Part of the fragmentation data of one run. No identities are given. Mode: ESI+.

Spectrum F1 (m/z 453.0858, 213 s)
# mz	I(rel) (%)
144.111	7
149.021	7
179.043	7
187.037	13
197.025	7
203.043	9
203.069	100
204.077	20
213.070	14
229.084	7
245.081	43
252.870	11
260.097	7
261.184	7
263.021	9
269.032	10
272.100	7
288.086	25
289.089	22
289.118	10
295.198	7
320.814	9
321.074	7
337.059	11
350.382	11
370.097	8
370.867	7
402.651	9
403.097	10
414.377	12
421.034	9
421.125	15
434.847	7
450.145	11
451.308	11
453.084	7

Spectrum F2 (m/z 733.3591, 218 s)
# mz	I(rel) (%)
169.132	24
181.098	7
197.127	17
199.106	6
207.063	7
248.137	5
305.156	9
354.657	36
355.157	6
360.192	5
375.173	5
376.669	76
377.171	27
387.244	6
468.231	9
490.278	6
500.254	8
512.250	6
518.263	9
528.294	6
550.310	6
607.317	6
664.345	37
666.343	5
692.336	100
693.339	40
696.381	9
708.312	8
708.370	32
709.380	9
712.346	7
714.380	61
715.384	31
716.390	11
719.364	5
733.357	79

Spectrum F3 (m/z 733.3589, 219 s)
# mz	I(rel) (%)
127.040	10
159.035	10
169.135	18
197.128	10
289.113	8
292.761	9
294.174	11
355.159	8
375.182	8
376.670	53
377.176	16
423.112	8
440.695	8
500.252	12
511.808	8
518.259	19
568.051	9
577.292	9
615.306	13
625.403	8
639.337	8
646.069	9
664.340	31
665.348	10
689.777	8
692.340	100
693.344	20
694.293	8
708.382	15
709.366	8
714.380	54
715.384	44
716.379	15
731.283	11
731.322	9
733.354	49

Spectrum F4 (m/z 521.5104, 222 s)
# mz	I(rel) (%)
76.972	2
107.051	2
115.074	3
143.071	3
146.876	3
160.095	4
169.103	2
214.112	4
224.102	9
225.110	2
226.089	9
241.107	4
256.094	7
256.133	100
257.139	13
274.056	5
274.141	15
275.144	7
276.918	3
316.092	2
344.090	2
355.052	3
360.863	2
378.065	2
395.465	3
403.111	3
429.018	2
439.187	3
452.335	2
472.008	2
498.488	7
506.311	3
507.494	8
507.998	2
509.693	3
509.995	4

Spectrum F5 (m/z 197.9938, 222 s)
# mz	I(rel) (%)
105.034	10
117.997	9
138.947	13
156.974	21
157.957	11
158.002	24
158.970	17
167.039	9
169.037	18
170.963	9
174.973	100
176.013	6
176.978	30
177.014	12
178.976	8
180.995	9
185.049	10
188.198	5
192.980	29
195.024	13

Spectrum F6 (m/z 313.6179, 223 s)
# mz	I(rel) (%)
87.042	15
113.019	29
116.984	18
119.087	35
137.996	16
145.101	17
149.060	100
150.058	20
162.056	19
180.996	14
188.059	16
189.054	17
196.082	15
210.079	46
220.087	17
221.010	16
222.072	20
223.084	26
223.144	15
226.072	16
227.105	20
229.099	37
230.096	16
237.113	16
238.104	22
240.091	15
241.105	15
244.098	18
245.085	26
253.088	16
259.111	54
261.160	15
263.052	21
272.076	16
277.204	16
294.077	40

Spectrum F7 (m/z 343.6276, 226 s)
# mz	I(rel) (%)
79.055	21
98.976	39
116.987	60
131.085	25
173.095	24
174.053	24
177.002	18
193.103	19
195.121	28
197.085	22
198.094	22
220.093	27
228.110	22
229.065	29
229.099	69
235.101	24
237.118	31
238.101	51
241.100	45
247.103	20
251.188	20
258.100	26
258.129	21
259.110	100
268.107	25
270.103	24
271.112	35
272.099	59
275.147	18
277.205	20
280.109	28
281.103	32
289.114	23
298.125	35
301.070	21
317.154	23

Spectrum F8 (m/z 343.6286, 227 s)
# mz	I(rel) (%)
98.975	50
116.987	43
134.994	13
169.102	22
176.024	14
177.009	15
181.096	16
195.064	15
206.075	13
207.086	24
211.094	16
215.082	30
216.104	20
220.094	24
221.084	14
227.111	16
229.099	44
235.100	17
236.091	17
238.104	14
241.100	35
249.095	23
250.106	39
256.099	19
259.108	100
263.088	51
271.123	31
272.101	38
280.111	37
281.111	18
284.089	13
289.117	33
293.102	18
299.170	14
309.186	14
340.237	14

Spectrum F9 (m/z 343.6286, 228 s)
# mz	I(rel) (%)
98.975	36
105.033	26
109.058	20
116.984	23
119.084	30
135.083	24
140.003	25
157.102	72
158.016	26
158.997	23
161.053	22
173.096	22
195.020	39
195.095	19
199.126	20
215.083	33
215.106	39
216.107	39
217.087	30
218.109	24
229.100	61
237.105	21
240.093	36
250.106	48
255.093	20
258.104	28
259.110	100
263.092	51
266.118	39
268.113	20
271.124	35
272.107	42
280.117	19
293.109	41
295.172	21
309.184	25

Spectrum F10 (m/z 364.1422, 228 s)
# mz	I(rel) (%)
98.974	39
134.996	31
140.002	21
176.025	28
181.048	26
187.885	28
195.118	24
198.094	22
201.104	22
213.103	22
223.108	23
223.144	22
225.089	24
229.100	91
238.106	54
238.137	24
241.099	57
250.105	96
254.081	21
259.111	27
263.093	100
266.090	27
271.121	50
272.099	64
278.097	20
279.100	31
280.098	21
281.106	25
284.106	24
289.120	71
292.186	20
293.022	28
293.104	73
301.131	41
302.109	67
312.129	22

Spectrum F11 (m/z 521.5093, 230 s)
# mz	I(rel) (%)
145.048	4
185.077	3
223.000	3
231.055	15
233.083	4
245.891	3
261.070	4
263.088	6
272.078	3
274.071	100
275.077	11
280.097	3
285.108	5
299.086	3
307.124	3
308.057	4
309.096	5
325.152	3
336.870	3
365.155	5
377.459	4
381.236	4
395.485	5
396.081	3
422.096	5
427.333	3
433.442	4
475.166	4
476.225	4
480.808	4
487.038	4
498.498	12
499.146	4
507.510	8
516.514	3
519.008	9

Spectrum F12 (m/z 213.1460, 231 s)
# mz	I(rel) (%)
84.960	9
97.100	6
129.974	10
133.979	14
142.984	8
143.996	9
145.000	5
147.987	5
149.939	10
172.967	9
186.954	8
190.000	5
190.048	10
197.121	7
202.959	13
204.066	8
213.147	100

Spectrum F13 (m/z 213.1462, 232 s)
# mz	I(rel) (%)
84.959	16
125.983	6
142.984	5
143.975	4
143.996	12
148.977	4
154.041	5
162.007	11
167.017	4
169.033	6
172.964	2
173.056	2
174.969	3
180.027	12
185.074	4
187.025	5
194.089	5
195.084	3
200.021	5
201.053	7
202.861	6
213.146	100

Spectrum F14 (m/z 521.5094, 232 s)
# mz	I(rel) (%)
147.044	18
150.102	10
162.088	12
178.008	12
179.109	13
193.043	12
217.200	11
233.073	16
241.046	12
244.115	15
267.062	36
268.064	18
274.071	100
278.180	12
279.938	12
298.173	10
301.082	12
306.134	18
358.300	14
385.750	10
385.786	11
395.488	13
404.494	17
405.178	12
406.187	12
428.847	14
447.978	12
453.952	21
480.811	11
498.453	13
498.492	26
498.720	12
507.500	31
508.011	16
509.998	15
519.007	17

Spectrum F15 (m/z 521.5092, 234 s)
# mz	I(rel) (%)
105.033	14
127.072	13
145.069	13
186.990	15
189.062	15
194.078	15
217.950	16
229.043	13
237.033	16
245.079	18
261.150	14
267.069	30
274.073	63
275.070	20
281.334	14
283.059	14
285.115	14
286.053	13
321.926	18
330.387	16
395.478	25
413.224	14
427.660	14
455.392	22
458.341	16
461.996	15
498.492	38
498.985	24
501.380	17
507.496	100
508.000	16
510.238	15
515.189	15
516.506	22
519.003	19
521.507	20

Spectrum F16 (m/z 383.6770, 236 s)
# mz	I(rel) (%)
107.051	7
140.065	7
204.084	7
210.043	6
223.012	6
227.108	8
233.023	7
249.052	7
259.100	9
260.110	9
267.105	9
276.077	12
293.075	7
297.091	7
309.118	8
314.163	9
315.058	6
339.010	6
339.125	6
342.149	8
358.876	6
360.666	11
361.075	13
361.184	11
361.658	7
366.031	8
367.124	11
368.666	6
369.176	8
371.187	8
375.149	9
376.672	6
381.222	7
382.103	8
382.164	9
383.677	100

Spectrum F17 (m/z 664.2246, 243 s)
# mz	I(rel) (%)
91.035	5
167.059	4
175.077	6
181.083	4
195.078	6
199.084	4
209.085	7
224.106	7
231.073	5
245.080	5
260.129	4
310.066	10
337.100	10
337.126	5
340.118	100
341.124	27
357.153	5
369.900	7
382.705	5
394.109	5
398.920	6
406.129	5
425.862	5
435.300	4
440.136	5
502.047	5
502.166	37
552.764	5
559.510	5
605.688	6
609.977	4
618.747	5
622.030	4
644.206	8
660.545	7
664.224	42

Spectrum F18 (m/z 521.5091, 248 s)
# mz	I(rel) (%)
105.033	15
122.093	12
163.020	14
184.084	12
193.981	12
207.108	12
208.968	14
219.014	17
254.083	13
267.928	12
286.993	16
293.204	15
293.833	18
296.132	25
300.133	13
324.337	12
399.160	20
401.148	18
411.250	12
423.687	16
431.864	24
435.130	20
442.127	14
461.154	18
465.364	12
471.401	20
472.140	12
498.496	100
498.991	32
504.261	16
507.496	51
509.995	29
510.491	18
514.208	12
518.052	18
519.509	19

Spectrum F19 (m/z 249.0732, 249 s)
# mz	I(rel) (%)
85.029	66
120.982	86
132.092	63
138.956	46
184.973	66
195.067	86
215.015	89
225.044	100
225.091	60
230.088	57

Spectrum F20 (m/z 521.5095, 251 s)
# mz	I(rel) (%)
95.009	12
134.065	12
142.075	10
218.113	11
234.068	11
255.063	14
267.133	11
272.109	11
274.079	18
276.066	18
281.129	13
282.900	12
291.241	15
305.094	11
312.690	11
321.923	12
329.069	15
357.058	15
368.357	11
395.487	12
404.161	21
425.175	11
429.507	13
442.483	21
451.495	12
460.675	11
473.033	12
498.486	32
499.000	13
503.137	12
507.496	100
508.007	23
508.500	12
509.987	12
510.758	13
511.683	16

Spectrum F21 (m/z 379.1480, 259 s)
# mz	I(rel) (%)
99.111	7
134.992	9
149.133	7
158.996	47
160.007	7
177.007	46
182.062	7
203.106	7
204.048	8
211.146	12
215.112	9
235.156	8
238.010	12
295.099	7
296.107	7
297.159	10
299.119	8
307.120	49
308.122	9
309.224	7
316.124	56
317.117	7
325.131	37
325.222	15
328.203	7
329.117	9
329.897	7
333.190	7
338.126	10
338.262	9
347.028	7
347.125	100
348.128	19
350.167	10
351.215	8
356.134	16

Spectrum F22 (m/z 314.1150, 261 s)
# mz	I(rel) (%)
105.035	12
107.085	7
126.910	5
140.037	6
146.067	7
149.061	100
151.063	5
165.068	5
176.938	6
185.073	6
199.102	5
210.922	5
213.110	5
218.998	8
236.084	7
251.095	8
252.088	5
266.974	5
270.151	5
275.094	6
282.095	6
286.927	9
294.917	10
297.987	6
298.093	5
301.036	4
312.107	5

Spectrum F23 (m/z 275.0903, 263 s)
# mz	I(rel) (%)
99.987	10
105.004	11
126.045	10
143.110	13
154.103	12
189.077	15
190.076	11
198.921	11
203.082	11
203.919	10
210.127	12
212.056	16
218.116	15
219.059	12
221.043	24
221.923	12
222.060	24
229.989	12
232.033	14
233.039	13
234.949	100
235.951	14
236.960	10
242.048	14
243.064	11
245.042	21
246.896	11
252.963	15
253.009	10
257.966	28
258.072	24
259.032	11
262.003	14
273.097	32
273.174	17
275.088	98

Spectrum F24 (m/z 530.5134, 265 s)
# mz	I(rel) (%)
133.039	13
153.059	11
163.073	15
214.115	12
222.062	11
230.930	16
248.943	11
259.086	16
265.128	12
274.075	12
285.104	15
293.095	11
305.124	14
324.154	13
325.091	12
348.867	13
368.873	14
381.135	11
381.871	11
390.090	11
393.399	13
394.114	11
397.043	16
415.072	15
432.700	18
438.212	16
461.111	12
462.483	14
462.797	12
481.740	100
482.241	16
482.729	14
485.126	11
501.671	11
507.540	12
514.653	14

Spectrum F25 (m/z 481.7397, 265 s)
# mz	I(rel) (%)
121.025	4
121.098	4
171.075	5
177.169	4
191.066	6
193.094	5
225.128	4
232.142	5
235.989	4
238.002	4
257.083	5
261.138	4
287.094	4
313.112	4
327.170	7
340.891	5
348.167	5
351.207	4
352.060	4
355.667	5
363.149	4
367.684	5
395.698	5
411.203	8
412.009	4
416.177	5
416.868	5
419.509	6
431.209	5
458.748	14
466.737	8
466.987	4
467.732	4
472.734	11
473.231	5
481.739	100

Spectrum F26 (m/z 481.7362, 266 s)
# mz	I(rel) (%)
86.088	22
116.048	22
119.029	30
134.063	21
149.058	20
157.100	38
167.063	32
178.037	20
224.108	23
250.941	20
251.092	19
253.126	22
256.108	26
273.082	22
288.147	19
305.147	25
331.816	26
340.143	24
351.891	20
366.982	22
369.056	27
393.799	29
398.320	22
402.706	24
403.792	20
410.159	19
441.832	20
446.212	20
453.135	31
455.997	20
456.861	20
461.837	24
463.115	20
472.730	48
474.757	20
481.741	100

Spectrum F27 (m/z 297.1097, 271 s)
# mz	I(rel) (%)
107.050	7
119.049	11
125.133	11
152.951	8
159.007	12
159.036	11
163.036	9
170.099	10
175.033	6
178.052	11
212.918	8
214.911	14
221.146	6
225.151	9
239.079	9
250.942	16
255.879	4
256.039	9
257.251	12
260.031	9
261.107	9
266.981	9
268.949	10
273.092	7
281.117	6
281.700	5
288.075	7
292.065	8
297.113	100

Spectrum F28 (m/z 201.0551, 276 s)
# mz	I(rel) (%)
110.963	7
115.073	8
116.004	10
121.093	9
129.066	13
132.038	11
144.085	7
145.060	6
145.101	7
154.019	5
155.009	10
155.059	5
158.066	14
158.152	6
158.960	7
159.080	8
160.029	8
161.988	9
164.022	8
168.020	8
169.035	59
171.071	7
177.993	10
178.038	100
179.022	8
180.025	9
181.043	11
186.051	7
187.043	18
191.030	10
196.999	7
198.097	6
201.053	35

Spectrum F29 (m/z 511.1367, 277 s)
# mz	I(rel) (%)
175.038	3
222.100	2
225.122	2
228.217	3
267.063	100
268.066	14
269.082	2
281.077	3
282.060	5
285.072	29
286.072	5
308.097	6
356.280	2
387.912	2
395.100	5
398.332	2
399.664	2
427.125	2
444.488	2
464.838	2
507.144	3
508.132	5
509.211	3
511.135	12

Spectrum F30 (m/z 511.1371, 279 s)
# mz	I(rel) (%)
108.045	3
123.036	3
143.085	3
165.054	3
175.037	6
242.899	3
248.116	3
251.098	3
265.739	4
267.064	12
268.059	5
268.110	4
270.072	3
286.114	6
308.093	3
311.180	3
311.929	4
323.085	4
357.829	4
381.154	3
408.296	4
413.246	4
444.857	4
448.910	3
454.274	3
457.695	3
477.310	3
484.147	3
487.170	3
491.188	3
493.194	4
508.208	3
508.232	4
509.208	3
509.245	4
511.136	100

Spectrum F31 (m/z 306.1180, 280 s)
# mz	I(rel) (%)
83.085	22
89.024	19
119.085	14
127.057	17
134.061	33
136.029	14
147.043	15
147.080	15
155.054	38
186.063	39
208.116	15
211.096	14
215.092	22
221.077	23
221.100	21
224.101	17
229.097	22
237.143	20
238.058	14
238.107	21
241.110	17
243.088	14
244.076	19
257.142	20
267.062	100
268.065	14
269.094	14
269.115	15
273.049	26
277.098	15
282.064	29
283.103	43
285.082	42
291.066	50
292.082	15
295.116	27

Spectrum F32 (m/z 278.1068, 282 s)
# mz	I(rel) (%)
95.052	3
113.060	32
121.027	10
122.031	3
123.039	2
133.027	6
146.071	2
148.034	5
166.049	100
167.051	2
188.974	2
192.190	2
207.100	3
234.948	2
253.043	2
254.962	4
278.107	27

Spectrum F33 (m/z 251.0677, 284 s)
# mz	I(rel) (%)
135.116	8
149.806	7
152.948	6
165.124	8
193.122	8
198.926	6
207.053	7
221.931	8
228.953	8
230.928	6
233.008	6
234.136	5
234.948	14
248.944	7
249.107	5
251.070	100

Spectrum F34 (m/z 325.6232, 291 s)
# mz	I(rel) (%)
95.018	41
105.045	35
121.059	29
132.930	33
155.088	32
165.076	36
168.046	35
169.101	55
173.031	68
190.065	46
191.072	38
197.077	46
198.067	37
201.050	29
203.047	51
214.062	33
221.153	42
225.080	35
229.084	38
236.089	50
239.070	31
243.099	33
255.062	36
263.043	35
265.888	38
277.117	33
282.095	100
285.108	40
286.126	76
287.069	33
301.093	36
302.093	78
303.093	44
309.093	33
319.087	29
319.122	32

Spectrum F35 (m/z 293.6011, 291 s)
# mz	I(rel) (%)
81.068	8
135.040	8
142.077	9
144.081	10
152.072	9
155.089	9
172.006	12
175.041	14
180.904	12
183.096	8
192.075	8
201.090	8
208.043	8
220.092	11
222.028	8
223.071	12
228.099	10
236.072	8
243.105	8
250.945	10
251.067	17
252.073	17
252.942	8
253.037	8
257.005	9
257.070	9
263.087	8
266.052	10
267.011	11
273.096	10
275.088	9
282.094	100
283.108	19
284.806	13
290.072	11
291.106	24

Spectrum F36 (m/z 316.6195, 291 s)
# mz	I(rel) (%)
95.012	5
105.070	3
120.050	3
135.076	4
149.059	24
150.067	7
161.062	6
169.099	3
175.044	10
181.058	5
182.062	4
189.063	4
199.089	4
203.068	4
205.097	3
212.073	4
216.092	5
219.068	5
226.115	4
233.054	3
242.086	3
251.091	3
257.068	5
268.097	5
273.089	7
273.292	6
282.095	100
283.097	8
284.087	4
285.089	5
285.235	5
291.102	11
294.060	3
294.105	23
295.111	7
305.108	10

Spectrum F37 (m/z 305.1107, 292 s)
# mz	I(rel) (%)
109.064	16
115.060	18
134.061	29
135.068	18
152.064	18
161.063	16
171.977	26
181.105	18
183.032	20
183.079	15
189.128	16
190.047	20
199.072	17
203.046	18
205.016	16
209.048	18
210.084	16
216.080	47
220.929	29
229.050	19
234.104	20
237.127	16
243.083	18
251.087	15
253.034	15
256.055	24
259.096	16
259.130	19
266.120	25
273.078	20
282.096	100
283.102	22
290.082	15
291.168	15
295.107	17
296.118	32

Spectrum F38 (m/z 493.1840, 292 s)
# mz	I(rel) (%)
161.060	12
162.092	8
167.082	6
175.113	5
177.056	5
185.034	6
238.122	5
243.108	5
245.728	7
266.111	10
267.096	6
272.050	8
279.168	6
295.172	10
301.134	5
316.121	10
324.052	6
342.835	6
368.092	7
388.826	5
393.068	6
402.185	6
403.159	6
412.041	6
413.072	6
413.264	6
419.179	7
431.839	7
453.723	6
464.294	6
470.178	5
473.211	10
475.176	6
479.155	7
491.679	6
493.188	100

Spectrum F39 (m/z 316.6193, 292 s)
# mz	I(rel) (%)
95.011	3
110.976	4
149.060	24
161.096	3
206.075	3
207.086	2
209.081	3
218.888	2
237.080	3
239.110	2
243.054	3
243.090	3
247.096	2
251.095	2
253.080	2
254.111	2
264.077	3
267.869	2
273.092	12
273.327	4
274.101	4
281.111	3
282.094	100
283.096	7
284.081	5
284.801	3
285.103	6
287.067	2
291.101	7
293.777	2
294.105	25
296.109	6
301.061	4
303.080	3
303.103	2
305.112	5

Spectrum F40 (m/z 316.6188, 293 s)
# mz	I(rel) (%)
81.033	5
84.962	6
95.013	5
99.029	5
135.048	5
139.028	5
145.056	8
149.058	18
149.091	7
159.076	6
167.068	5
173.054	5
182.075	5
187.119	5
189.076	5
193.093	5
201.083	5
202.071	6
207.037	5
207.089	6
211.022	5
221.082	5
225.074	9
229.096	9
229.119	6
242.090	6
253.082	6
255.314	5
259.099	5
273.100	9
275.097	5
282.096	100
282.175	5
284.085	5
291.115	9
294.101	21

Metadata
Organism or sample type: Citrus sinensis
Acquired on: maXis 4G
Preparation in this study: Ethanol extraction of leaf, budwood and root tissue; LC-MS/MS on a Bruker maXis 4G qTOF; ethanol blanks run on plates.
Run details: strain: Hamlin scion; extract: ethanol; health: Survivor; genotype: rootstock Swingle; disease rating: 1; setting: orchard grove; material: Roots
Title: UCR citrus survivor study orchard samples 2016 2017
